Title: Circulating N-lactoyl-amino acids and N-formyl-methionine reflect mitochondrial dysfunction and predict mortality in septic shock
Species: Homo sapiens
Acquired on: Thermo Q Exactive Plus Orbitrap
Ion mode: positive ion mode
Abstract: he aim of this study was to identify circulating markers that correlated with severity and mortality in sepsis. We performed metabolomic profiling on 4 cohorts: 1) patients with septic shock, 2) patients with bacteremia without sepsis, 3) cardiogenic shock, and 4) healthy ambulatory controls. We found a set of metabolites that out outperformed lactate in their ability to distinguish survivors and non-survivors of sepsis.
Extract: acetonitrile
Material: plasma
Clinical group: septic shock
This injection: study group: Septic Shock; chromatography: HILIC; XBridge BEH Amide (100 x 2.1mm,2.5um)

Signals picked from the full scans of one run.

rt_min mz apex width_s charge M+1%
6.19 128.959 1.1e6 33 - -
6.19 551.451 1.1e6 10 - -
6.19 674.456 1.1e6 14 - -
6.19 518.966 1.1e6 22 - -
6.19 638.012 9.9e5 9 - -
6.19 786.954 9.8e5 15 1 24
6.19 592.453 9.6e5 18 - -
6.19 861.921 9.3e5 14 - -
6.19 433.036 7.7e5 16 - -
6.19 646.912 7.5e5 20 - -
6.19 104.998 6.7e5 13 - -
6.19 104.980 6.6e5 14 - -
6.19 727.438 6.4e5 16 2 102
6.19 891.444 6.0e5 6 2 79
6.19 269.144 5.7e5 8 - -
6.19 978.004 5.6e5 9 - -
6.19 515.047 5.4e5 10 - -
6.19 251.983 5.4e5 11 - -
6.19 616.413 4.6e5 15 - -
6.19 949.485 3.9e5 13 - -
6.19 434.984 3.7e5 15 - -
6.19 474.001 3.6e5 14 - -
6.19 187.024 3.4e5 20 - -
6.19 482.907 3.3e5 18 - -
6.19 638.514 2.9e5 7 - -
6.19 657.415 2.7e5 15 - -
6.19 556.008 2.4e5 6 - -
6.19 72.220 1.9e5 7 - -
6.21 660.964 1.0e6 23 - -
6.21 633.454 1.0e6 15 - -
6.21 896.002 9.6e5 8 2 61
6.21 75.444 9.3e5 8 - -
6.21 773.500 8.4e5 9 - -
6.21 826.482 8.0e5 9 - -
6.21 814.501 7.8e5 7 - -
6.21 797.460 7.7e5 9 - -
6.21 104.956 7.7e5 36 - -
6.21 78.107 7.0e5 9 - -
6.21 884.021 6.9e5 8 - -
6.21 809.441 6.7e5 8 - -
6.21 850.442 5.7e5 10 - -
6.21 679.515 5.2e5 6 - -
6.21 961.467 4.6e5 9 - -
6.21 186.909 4.3e5 16 - -
6.21 973.446 3.9e5 15 - -
6.21 868.958 3.8e5 22 - -
6.21 802.519 3.7e5 7 - -
6.21 821.421 3.3e5 9 - -
6.21 444.985 2.7e5 8 - -
6.21 664.998 2.7e5 8 - -
6.21 824.971 2.6e5 10 - -
6.21 96.329 2.2e5 8 - -
6.21 71.658 2.0e5 16 - -
6.21 80.769 1.8e5 9 - -
6.21 211.960 1.6e5 14 - -
6.23 744.478 1.2e6 9 - -
6.23 960.965 1.1e6 8 - -
6.23 785.479 1.1e6 9 - -
6.23 732.498 1.0e6 9 - -
6.23 867.482 8.6e5 9 - -
6.23 742.968 6.7e5 11 - -
6.23 855.502 6.0e5 6 - -
6.23 879.463 5.7e5 10 2 87
6.23 84.556 5.7e5 7 - -
6.23 989.986 5.1e5 8 - -
6.23 720.517 5.1e5 6 - -
6.23 105.030 4.8e5 17 - -
6.23 87.218 4.5e5 9 - -
6.23 966.022 4.4e5 6 - -
6.23 766.928 3.2e5 15 - -
6.23 884.522 2.7e5 7 - -
6.23 469.935 2.5e5 17 - -
6.23 788.935 2.4e5 17 - -
6.23 937.624 2.3e5 7 - -
6.23 308.990 2.1e5 33 - -
6.23 73.551 1.8e5 7 - -
6.25 738.917 1.0e6 16 - -
6.25 802.018 9.9e5 9 - -
6.25 602.922 6.8e5 15 - -
6.25 920.464 6.8e5 9 - -
6.25 838.463 6.6e5 10 - -
6.25 486.489 6.2e5 9 - -
6.25 604.433 5.8e5 16 - -
6.25 517.990 4.8e5 33 - -
6.25 756.959 4.7e5 31 - -
6.25 292.943 4.7e5 33 - -
6.25 950.960 4.4e5 5 - -
6.25 439.926 4.4e5 5 - -
6.25 563.431 4.3e5 17 - -
6.25 932.446 4.3e5 15 - -
6.25 925.523 3.1e5 10 - -
6.25 792.965 2.9e5 6 - -
6.25 87.749 2.4e5 33 - -
6.25 606.956 2.1e5 9 - -
6.25 598.991 2.1e5 8 - -
6.25 104.408 1.5e5 6 - -
6.25 105.582 1.2e5 8 - -
6.27 574.911 1.0e6 16 - -
6.27 438.916 9.2e5 21 - -
6.27 251.952 6.9e5 21 - -
6.27 460.924 5.7e5 5 - -
6.27 105.000 5.0e5 18 - -
6.27 684.925 4.9e5 15 - -
6.27 541.952 3.4e5 16 - -
6.27 706.933 3.3e5 22 - -
6.27 105.006 3.1e5 7 - -
6.27 169.980 3.0e5 8 - -
6.27 106.972 3.0e5 31 - -
6.27 730.894 2.2e5 14 - -
6.29 422.885 9.5e5 3 - -
6.29 318.900 9.4e5 3 - -
6.29 356.913 7.4e5 7 - -
6.29 296.918 6.3e5 3 - -
6.31 244.079 1.1e6 5 - -
6.31 486.978 9.1e5 6 - -
6.31 441.034 7.4e5 5 1 28
6.31 526.970 1.5e5 8 - -
6.31 161.137 1.2e5 11 - -
6.31 716.942 1.1e5 8 - -
6.33 695.073 1.2e6 5 1 66
6.33 155.043 1.2e6 5 - -
6.33 717.055 8.5e5 3 1 54
6.33 239.064 4.2e5 3 - -
6.33 152.032 4.0e5 5 - -
6.33 740.039 3.0e5 5 1 74
6.33 133.061 2.8e5 9 - -
6.33 375.006 2.7e5 5 - -
6.33 353.023 2.6e5 5 - -
6.33 263.056 1.7e5 5 - -
6.33 78.765 1.5e5 5 - -
6.33 156.082 1.5e5 19 - -
6.33 823.020 1.3e5 5 - -
6.33 259.061 1.3e5 3 - -
6.33 209.073 1.3e5 5 - -
6.33 261.077 1.3e5 5 - -
6.33 367.991 1.3e5 6 - -
6.33 81.045 1.2e5 24 - -
6.33 217.082 1.2e5 5 - -
6.33 289.072 1.1e5 6 - -
6.33 227.064 9.3e4 5 - -
6.33 229.051 8.9e4 6 - -
6.33 247.004 6.8e4 6 - -
6.33 330.098 6.6e4 5 - -
6.33 173.092 6.0e4 7 - -
6.33 389.973 5.5e4 8 - -
6.33 115.087 4.3e4 21 - -
6.35 176.103 9.9e5 7 1 8
6.35 185.032 2.8e5 5 - -
6.35 165.051 2.7e5 8 - -
6.35 331.111 2.4e5 5 - -
6.35 159.113 2.2e5 6 - -
6.35 109.060 1.8e5 19 - -
6.35 260.074 1.6e5 5 - -
6.35 95.060 1.5e5 21 - -
6.35 187.071 1.5e5 5 - -
6.35 93.045 1.1e5 14 - -
6.35 324.150 1.0e5 6 - -
6.35 278.124 8.0e4 5 - -
6.35 263.087 7.3e4 6 - -
6.37 376.142 1.1e6 6 - -
6.37 392.116 1.7e5 12 - -
6.37 379.150 1.6e5 6 - -
6.37 82.052 9.5e4 19 - -
6.37 395.117 8.9e4 11 - -
6.37 249.119 7.6e4 6 - -
6.37 698.905 5.7e4 7 - -
6.37 128.107 4.3e4 19 - -
6.37 457.161 4.2e4 13 - -
6.39 318.900 4.9e5 8 - -
6.39 157.074 2.8e5 19 - -
6.39 194.033 2.6e5 13 - -
6.39 146.118 2.5e5 11 - -
6.39 359.124 1.9e5 16 - -
6.39 264.090 9.9e4 8 - -
6.39 464.883 9.4e4 7 - -
6.39 430.162 9.2e4 16 - -
6.39 184.920 8.0e4 10 - -
6.39 386.124 7.8e4 13 - -
6.39 104.107 7.0e4 17 - -
6.39 501.199 6.8e4 10 - -
6.39 526.883 6.4e4 7 - -
6.39 508.847 6.1e4 5 - -
6.39 559.742 5.8e4 4 - -
6.39 146.926 5.4e4 11 - -
6.39 488.706 5.0e4 8 - -
6.39 84.081 4.6e4 19 - -
6.39 97.076 4.3e4 18 - -
6.41 274.910 9.4e5 8 - -
6.41 171.169 8.1e5 23 1 7
6.41 162.113 7.1e5 22 1 9
6.41 340.882 3.8e5 8 - -
6.41 144.102 1.9e5 19 - -
6.41 205.082 1.7e5 6 - -
6.41 263.124 1.7e5 8 - -
6.41 86.097 1.3e5 22 - -
6.41 250.892 9.0e4 10 - -
6.41 486.839 6.7e4 7 - -
6.41 548.865 6.2e4 7 - -
6.41 477.213 5.4e4 18 - -
6.41 632.848 5.2e4 6 - -
